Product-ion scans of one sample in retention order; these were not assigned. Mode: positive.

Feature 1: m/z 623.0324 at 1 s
99.0637[24]
168.0033[30]
188.0107[20]
289.9374[19]
290.9288[25]
349.9634[38]
353.9598[22]
393.9814[23]
413.9736[27]
454.8313[22]
455.9850[20]
475.9908[18]
477.9900[41]
540.0053[92]
558.0217[24]
559.0141[19]
585.1978[24]
623.0273[100]

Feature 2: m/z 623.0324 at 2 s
125.9898[19]
182.9485[19]
274.9352[24]
289.9498[29]
331.9573[22]
353.9561[19]
378.8564[20]
386.0246[19]
393.9695[29]
476.0030[20]
478.9899[26]
482.7715[20]
499.6089[23]
540.0079[87]
541.0048[22]
558.0162[32]
559.0135[28]
623.0316[100]

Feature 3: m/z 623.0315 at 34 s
152.0602[17]
161.0152[16]
204.9744[20]
289.9413[24]
291.0818[17]
322.0516[20]
373.9675[20]
393.9754[20]
455.9909[24]
476.0074[37]
477.9873[17]
478.9842[17]
479.4748[16]
496.0134[13]
540.0026[50]
558.0183[33]
602.0151[17]
623.0299[100]

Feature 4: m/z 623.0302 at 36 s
158.0026[16]
159.0362[16]
174.0496[18]
248.9806[16]
306.0854[17]
329.9488[23]
331.9549[14]
351.9839[16]
374.9545[17]
393.9724[25]
412.9783[16]
415.9726[19]
475.9913[34]
477.9844[25]
540.0043[100]
540.8500[18]
558.0242[17]
623.0291[69]

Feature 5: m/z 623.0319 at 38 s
136.0654[24]
191.9535[22]
261.1259[23]
269.9406[22]
274.9331[24]
333.9460[31]
393.9709[37]
394.9648[26]
411.9893[26]
413.9827[35]
455.9949[33]
475.9881[23]
477.1404[29]
477.9869[72]
540.0039[100]
540.9924[24]
558.0170[27]
623.0359[97]

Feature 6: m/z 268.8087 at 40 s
82.0649[4]
93.0446[4]
110.0362[10]
110.0742[11]
120.0823[6]
135.0317[16]
137.0481[44]
138.0503[4]
139.0955[4]
152.0581[100]
153.0595[13]
173.1279[4]
178.1304[4]
183.1095[4]
214.1118[4]
218.7998[4]
226.1437[4]
231.1242[5]

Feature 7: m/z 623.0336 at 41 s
136.0617[23]
192.0743[11]
201.1974[13]
254.2180[14]
289.9429[19]
371.9703[15]
395.9908[12]
413.9750[10]
416.9680[11]
457.9865[16]
477.9929[17]
478.9648[11]
494.0071[12]
540.0047[100]
558.0172[22]
559.0254[29]
602.0372[14]
623.0334[64]

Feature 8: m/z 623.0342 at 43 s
152.0592[13]
269.9414[12]
287.9595[14]
290.0837[21]
331.9558[26]
351.9558[16]
369.1154[14]
377.0593[14]
393.9694[13]
413.9748[16]
429.3363[14]
434.2476[16]
477.9898[19]
498.7784[14]
520.0130[12]
540.0056[100]
541.0233[18]
623.0347[58]

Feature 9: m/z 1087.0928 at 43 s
120.0826[6]
166.0889[24]
175.1218[7]
275.0795[6]
290.0868[12]
290.1142[8]
291.0482[5]
306.0702[7]
307.0552[8]
922.0100[100]
923.0156[10]
924.0125[5]

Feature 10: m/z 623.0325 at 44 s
115.0029[21]
173.1408[18]
210.0491[31]
216.0915[20]
226.9693[19]
393.9736[37]
413.9700[18]
414.9521[20]
455.9919[47]
457.9821[33]
475.9938[25]
477.9863[23]
478.9974[20]
522.6937[18]
540.0043[100]
558.0220[48]
601.0714[20]
623.0307[65]

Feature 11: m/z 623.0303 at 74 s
147.0167[12]
269.9413[22]
329.9636[21]
353.9524[18]
393.9727[22]
415.9977[19]
426.0353[13]
475.9891[34]
477.9904[33]
478.9892[14]
495.9916[12]
509.2568[16]
540.0067[72]
541.0432[16]
558.0170[26]
559.0146[15]
602.0199[13]
623.0309[100]

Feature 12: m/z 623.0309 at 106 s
168.0046[28]
187.0742[19]
248.9712[19]
289.9548[20]
291.9424[23]
322.7382[18]
393.9716[27]
415.9653[23]
455.0742[24]
457.9982[23]
459.3289[20]
475.9948[29]
477.9958[51]
478.0654[22]
540.0045[100]
541.0091[20]
558.0145[36]
623.0305[98]

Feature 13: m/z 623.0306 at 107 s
98.9825[16]
125.9885[17]
248.9804[20]
250.9163[15]
272.9390[16]
274.9308[18]
310.0241[17]
393.9677[23]
413.9851[15]
415.9727[19]
416.9608[30]
455.9852[23]
457.9843[30]
475.9920[41]
477.9874[33]
540.0020[88]
558.0127[40]
623.0360[100]

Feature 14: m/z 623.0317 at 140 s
115.0433[14]
204.0238[13]
212.9138[14]
291.9435[13]
292.9956[13]
352.9392[22]
393.9651[13]
395.9725[18]
413.9808[21]
415.9726[24]
434.9931[14]
455.9865[17]
475.9873[26]
497.0081[13]
540.0048[100]
541.0004[15]
558.0142[16]
623.0309[45]

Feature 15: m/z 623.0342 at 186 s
120.0800[23]
140.0724[24]
191.9617[24]
333.9618[24]
339.1656[22]
354.9551[26]
415.9706[27]
455.9864[71]
465.1457[24]
476.9858[24]
477.9908[29]
494.2999[24]
540.0013[93]
540.1245[26]
540.4341[22]
558.0208[29]
576.8030[26]
623.0329[100]

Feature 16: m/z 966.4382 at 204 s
172.1117[12]
189.0889[15]
284.1185[22]
290.0936[15]
318.1444[13]
407.1924[100]
407.2482[17]
408.1987[23]
408.2627[12]
409.2138[16]
469.2143[13]
542.2297[13]
549.3428[14]
560.2663[24]
613.1443[13]
724.1313[12]
922.0099[14]
966.4434[30]

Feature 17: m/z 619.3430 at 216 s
117.1030[22]
131.1112[23]
136.0742[63]
187.9427[25]
213.0890[56]
248.9243[23]
253.0465[28]
267.1120[24]
286.9503[22]
290.9205[31]
332.9309[23]
370.8435[26]
371.0770[22]
455.9865[31]
475.9858[30]
477.9879[29]
540.0058[100]
560.9678[25]

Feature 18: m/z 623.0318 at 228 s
120.0835[37]
247.1276[24]
286.1419[30]
320.1251[25]
326.8621[23]
331.1093[22]
393.9683[41]
399.2279[32]
413.9712[40]
433.2105[22]
455.9894[24]
471.5128[23]
475.9967[47]
477.1712[25]
477.9820[31]
540.0056[79]
558.0145[43]
623.0309[100]

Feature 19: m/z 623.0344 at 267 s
125.9943[28]
141.1000[32]
197.1325[24]
204.9734[25]
245.9413[25]
247.9499[24]
340.0889[24]
413.9913[36]
455.9821[51]
475.9885[33]
477.9915[51]
478.9855[30]
482.4568[23]
495.9985[28]
540.0103[78]
540.0692[24]
558.0161[41]
623.0322[100]

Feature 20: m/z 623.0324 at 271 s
98.0965[16]
103.0065[15]
110.0708[17]
164.9510[14]
166.0890[15]
227.1068[15]
244.0990[14]
312.9887[16]
331.9556[25]
339.2495[14]
440.1489[15]
457.9792[16]
460.1299[14]
477.9913[32]
478.9800[14]
540.0071[76]
558.0134[21]
623.0319[100]

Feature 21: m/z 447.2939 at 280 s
101.0740[12]
107.0533[8]
111.0973[8]
112.0779[10]
136.0760[9]
158.9035[8]
195.0838[8]
198.1302[11]
223.0721[9]
250.8033[8]
277.9672[8]
298.9317[8]
302.1511[9]
336.8962[13]
398.2902[8]
408.2577[9]
445.2354[9]
447.2902[100]

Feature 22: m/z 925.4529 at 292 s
86.1000[10]
172.0334[8]
172.1169[7]
187.1069[7]
190.0577[7]
235.0964[7]
264.1345[10]
277.1456[8]
286.1761[7]
554.0303[8]
608.3299[7]
699.0033[10]
750.3340[8]
755.4502[8]
850.4501[7]
892.6648[10]
922.0055[100]
923.0131[30]

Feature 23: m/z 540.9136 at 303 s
153.0009[24]
200.9559[45]
202.9551[11]
210.0665[62]
274.0295[12]
352.9470[100]
353.9474[19]
354.9468[89]
356.9413[9]
379.0317[93]
380.0387[18]
381.0312[93]
382.0356[21]
442.9332[11]
446.9216[10]
458.9306[11]
538.9161[28]
540.9155[33]

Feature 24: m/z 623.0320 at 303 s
125.9953[19]
204.9828[20]
245.1158[20]
253.1888[20]
287.9512[33]
331.9510[29]
333.1956[19]
393.9749[25]
455.2313[19]
455.9864[18]
477.9895[35]
496.0161[18]
534.9075[21]
540.0042[100]
558.0178[41]
559.0144[19]
584.8738[30]
623.0335[61]

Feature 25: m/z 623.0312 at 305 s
128.1375[15]
248.9777[17]
288.7108[19]
362.4244[23]
391.9642[17]
393.9659[30]
414.9820[16]
415.9683[29]
455.9857[23]
475.9901[30]
477.0103[16]
477.9923[26]
540.0071[72]
550.9239[17]
559.0440[16]
584.8850[29]
605.3533[16]
623.0354[100]

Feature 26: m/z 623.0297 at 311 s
147.9967[26]
184.0821[28]
201.1183[28]
248.1313[28]
271.1163[26]
334.0271[25]
351.9671[24]
353.9562[26]
393.9654[26]
398.7225[30]
413.9763[32]
455.9832[34]
494.9452[28]
540.0048[100]
541.0103[37]
558.0170[34]
594.2726[24]
623.0330[91]

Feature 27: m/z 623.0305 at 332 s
89.9926[20]
98.9134[23]
164.9334[21]
191.1529[21]
246.9868[22]
269.9384[31]
326.4023[21]
415.9874[25]
455.9936[22]
457.9756[30]
475.9899[25]
477.9913[47]
481.8940[20]
540.0081[100]
558.0220[39]
620.7980[21]
621.4244[37]
623.0302[89]

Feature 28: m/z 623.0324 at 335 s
142.0745[23]
152.0162[21]
245.8572[22]
267.9184[22]
271.0150[20]
287.9513[20]
351.9680[20]
353.9560[22]
373.9700[20]
395.9753[22]
409.1659[21]
413.9781[24]
477.9886[27]
540.0066[79]
541.0015[39]
558.0115[42]
621.4207[100]
623.0337[36]

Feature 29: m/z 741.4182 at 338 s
129.1045[6]
175.0896[9]
183.1447[6]
184.1306[7]
200.1497[8]
249.0935[6]
353.2268[6]
355.2429[16]
359.8780[5]
399.2187[7]
409.1615[100]
410.1643[14]
411.1677[6]
433.1253[7]
443.1360[7]
501.0846[7]
621.1541[5]
699.0928[6]

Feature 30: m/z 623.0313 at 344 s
247.9282[20]
265.9764[20]
289.9531[24]
309.1364[21]
373.9663[25]
409.1671[52]
415.9728[28]
457.9953[44]
475.9982[32]
477.9997[39]
538.1911[21]
540.0002[54]
541.0253[24]
558.0198[32]
565.2655[21]
615.3917[21]
621.4161[25]
623.0405[100]

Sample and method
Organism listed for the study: Homo sapiens
Mass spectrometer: maXis
Preparation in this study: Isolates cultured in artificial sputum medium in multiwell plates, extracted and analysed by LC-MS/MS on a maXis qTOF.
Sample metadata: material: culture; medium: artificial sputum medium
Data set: CF Strains ASM Media
